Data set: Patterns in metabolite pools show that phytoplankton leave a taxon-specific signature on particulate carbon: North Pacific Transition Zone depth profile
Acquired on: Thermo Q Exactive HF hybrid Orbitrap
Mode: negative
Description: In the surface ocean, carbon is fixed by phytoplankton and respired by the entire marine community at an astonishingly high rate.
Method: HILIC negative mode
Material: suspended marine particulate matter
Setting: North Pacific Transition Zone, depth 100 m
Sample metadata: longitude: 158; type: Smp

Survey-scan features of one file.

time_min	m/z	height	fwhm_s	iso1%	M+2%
3.53	60.870	8.1e5	6	-	-
3.65	114.935	6.3e5	11	-	-
3.65	61.003	4.9e5	15	-	-
3.71	60.967	8.9e5	9	-	-
3.78	106.040	3.5e6	4	-	-
3.78	83.024	1.3e6	6	-	-
3.78	109.040	7.8e5	6	-	-
3.78	82.040	5.6e5	4	-	-
3.95	60.983	1.2e6	22	-	-
4.09	61.115	9.1e5	8	-	-
4.09	60.870	8.9e5	6	-	-
4.23	60.870	7.6e5	13	-	-
4.26	61.002	9.1e5	6	-	-
4.27	60.983	1.3e6	18	-	-
4.27	60.967	1.0e6	7	-	-
4.31	106.040	2.8e6	4	-	-
4.31	83.024	1.1e6	4	-	-
4.31	115.076	5.8e5	128	-	-
4.31	109.040	5.3e5	9	-	-
4.31	82.040	5.1e5	6	-	-
4.34	80.964	1.7e6	37	-	-
4.40	103.039	1.6e6	12	-	-
4.46	107.035	8.1e5	4	-	-
4.49	60.870	8.1e5	8	-	-
4.54	60.967	9.7e5	13	-	-
4.54	61.017	4.9e5	6	-	-
4.55	248.974	1.8e7	196	-	-
4.64	60.983	1.0e6	17	-	-
4.67	106.040	2.4e6	7	-	-
4.76	103.039	1.6e6	28	-	-
4.78	60.983	1.1e6	8	-	-
4.80	60.983	1.2e6	12	-	-
4.80	61.017	7.3e5	7	-	-
4.81	94.980	1.6e6	36	-	-
4.95	60.983	1.0e6	5	-	-
4.95	60.870	7.5e5	6	-	-
5.04	61.001	9.1e5	13	-	-
5.06	103.039	1.4e6	15	-	-
5.12	60.983	9.6e5	6	-	-
5.12	428.837	6.2e5	21	-	-
5.13	426.839	8.3e5	21	-	-
5.13	60.870	8.1e5	22	-	-
5.13	214.833	6.7e5	22	-	-
5.15	212.835	6.1e5	13	-	-
5.16	114.935	8.9e6	22	-	-
5.16	116.934	3.9e6	19	3	-
5.18	94.980	1.7e6	14	-	-
5.19	203.869	2.0e6	16	-	-
5.19	294.800	5.5e5	14	-	-
5.21	337.907	3.8e6	101	-	-
5.21	215.838	2.0e6	11	-	-
5.21	205.867	1.7e6	16	-	-
5.21	339.905	1.6e6	125	-	-
5.21	304.771	7.8e5	9	-	-
5.22	126.904	4.2e6	9	-	-
5.22	217.836	9.4e5	10	-	-
5.22	306.769	7.1e5	8	-	-
5.25	60.967	1.2e6	6	-	-
5.25	61.017	8.5e5	13	-	-
5.27	61.987	7.1e6	4	-	-
5.28	83.024	7.4e5	4	-	-
5.31	60.983	1.0e6	6	-	-
5.36	60.983	1.2e6	7	-	-
5.40	61.987	1.5e7	13	-	-
5.44	106.040	1.3e6	8	-	-
5.47	103.039	1.6e6	27	-	-
5.50	60.983	1.1e6	10	-	-
5.59	60.983	1.1e6	10	-	-
5.73	106.040	2.2e6	4	-	-
5.73	61.017	1.0e6	9	-	-
5.74	179.087	2.4e6	27	-	-
5.74	80.964	1.8e6	39	-	-
5.76	60.983	1.0e6	7	-	-
5.77	60.008	2.7e6	129	-	-
5.77	103.039	1.6e6	21	-	-
5.82	115.076	5.6e5	208	-	-
5.90	61.002	7.3e5	5	-	-
5.91	60.967	1.4e6	5	-	-
5.93	61.001	9.7e5	8	-	-
5.93	61.018	6.5e5	11	-	-
6.03	94.980	2.0e6	38	-	-
6.11	60.983	1.2e6	8	-	-
6.15	106.040	1.7e6	6	-	-
6.15	60.870	7.8e5	27	-	-
6.18	83.024	6.1e5	7	-	-
6.20	60.983	1.1e6	6	-	-
6.29	114.935	2.6e6	12	-	-
6.34	60.983	9.6e5	7	-	-
6.34	60.870	7.4e5	7	-	-
6.35	94.980	2.2e6	27	-	-
6.38	60.870	7.4e5	9	-	-
6.41	106.040	2.7e6	4	-	-
6.41	83.024	8.0e5	4	-	-
6.41	107.035	7.5e5	6	-	-
6.41	109.040	5.6e5	4	-	-
6.43	61.017	5.7e5	7	-	-
6.47	60.870	8.5e5	9	-	-
6.52	89.023	4.9e5	19	-	-
6.61	60.967	1.1e6	5	-	-
6.62	60.983	1.2e6	13	-	-
6.65	94.980	2.4e6	24	-	-
6.65	80.964	1.4e6	171	-	-
6.67	103.039	1.3e6	4	-	-
6.68	106.040	2.2e6	4	-	-
6.70	87.044	6.0e5	290	-	-
6.71	103.039	1.4e6	68	-	-
6.77	60.967	9.8e5	8	-	-
6.79	83.024	8.5e5	4	-	-
6.80	61.017	1.1e6	10	-	-
6.85	106.040	1.4e6	8	-	-
6.91	61.001	1.2e6	69	-	-
6.93	114.935	1.9e6	20	-	-
6.97	106.040	1.8e6	5	-	-
7.06	60.967	1.4e6	12	-	-
7.11	61.017	1.2e6	9	-	-
7.14	94.980	2.3e6	31	-	-
7.14	114.935	2.2e6	18	-	-
7.17	83.024	6.5e5	9	-	-
7.20	60.008	3.0e6	14	-	-
7.27	60.983	1.2e6	16	-	-
7.27	60.967	1.0e6	8	-	-
7.29	61.017	5.0e5	7	-	-
7.35	83.024	7.7e5	4	-	-
7.38	60.870	5.1e5	8	-	-
7.39	114.935	2.1e6	17	-	-
7.45	83.024	1.1e6	6	-	-
7.45	109.040	6.5e5	5	-	-
7.47	106.040	2.6e6	5	-	-
7.47	107.035	6.9e5	5	-	-
7.53	94.980	2.2e6	12	-	-
7.58	61.002	6.6e5	3	-	-
7.59	60.983	1.1e6	4	-	-
7.62	106.040	2.3e6	4	-	-
7.62	60.870	7.2e5	6	-	-
7.62	132.056	5.7e5	12	-	-
7.65	60.008	3.2e6	25	-	-
7.65	60.983	1.4e6	6	-	-
7.67	61.002	6.2e5	4	-	-
7.70	124.991	8.3e5	18	-	-
7.70	126.997	8.1e5	6	-	-
7.73	128.034	8.4e5	9	-	-
7.74	61.995	1.1e7	584	-	-
7.74	62.996	7.9e6	584	-	-
7.74	60.008	3.3e6	84	-	-
7.76	94.980	2.4e6	14	-	-
7.79	60.870	8.7e5	11	-	-
7.81	168.050	5.7e5	506	-	-
7.88	106.040	3.0e6	4	-	-
7.88	83.024	1.0e6	4	-	-
7.88	107.035	7.8e5	4	-	-
7.88	109.040	6.8e5	5	-	-
7.90	103.039	1.3e6	74	-	-
7.90	61.002	6.0e5	5	-	-
7.97	60.992	7.3e8	584	-	-
8.03	114.935	1.9e6	5	-	-
8.05	61.996	1.0e6	580	-	-
8.05	123.901	7.1e5	177	-	-
8.06	106.040	2.6e6	4	-	-
8.06	60.983	1.2e6	23	-	-
8.06	61.115	9.6e5	39	-	-
8.06	60.870	9.1e5	14	-	-
8.06	107.035	7.8e5	4	-	-
8.06	83.024	6.1e5	5	-	-
8.09	166.054	1.0e7	562	-	-
8.09	105.935	4.9e5	61	-	-
8.15	94.980	2.4e6	24	-	-
8.15	167.057	5.9e5	507	-	-
8.17	61.001	1.2e6	48	-	-
8.20	61.017	9.6e5	13	-	-
8.30	123.901	6.7e5	18	-	-
8.32	60.967	1.2e6	9	-	-
8.40	106.040	2.4e6	5	-	-
8.40	107.035	7.6e5	5	-	-
8.40	61.002	6.1e5	11	-	-
8.40	132.056	5.3e5	5	-	-
8.43	114.935	1.6e6	87	-	-
8.44	94.980	2.2e6	76	-	-
8.44	150.041	7.0e5	11	-	-
8.49	61.017	8.5e5	7	-	-
8.49	109.040	5.6e5	6	-	-
8.50	60.983	1.2e6	17	-	-
8.50	83.024	7.6e5	6	-	-
8.61	258.783	6.5e5	12	-	-
8.62	106.040	2.6e6	6	-	-
8.62	107.035	8.0e5	5	-	-
8.62	132.056	5.3e5	7	-	-
8.64	303.682	2.6e6	50	-	-
8.65	392.820	1.0e6	17	-	-
8.67	167.851	1.1e6	54	-	-
8.67	390.822	8.0e5	15	-	-
8.68	171.847	5.4e5	21	-	-
8.70	60.983	1.1e6	6	-	-
8.70	160.842	6.4e5	41	-	-
8.70	61.003	5.0e5	4	-	-
8.71	299.686	7.5e5	32	-	-
8.73	305.680	1.4e6	50	-	-
8.74	301.684	2.3e6	50	-	-
8.76	61.001	1.0e6	8	-	-
8.77	96.959	9.6e5	5	-	-
8.79	60.983	1.2e6	6	-	-
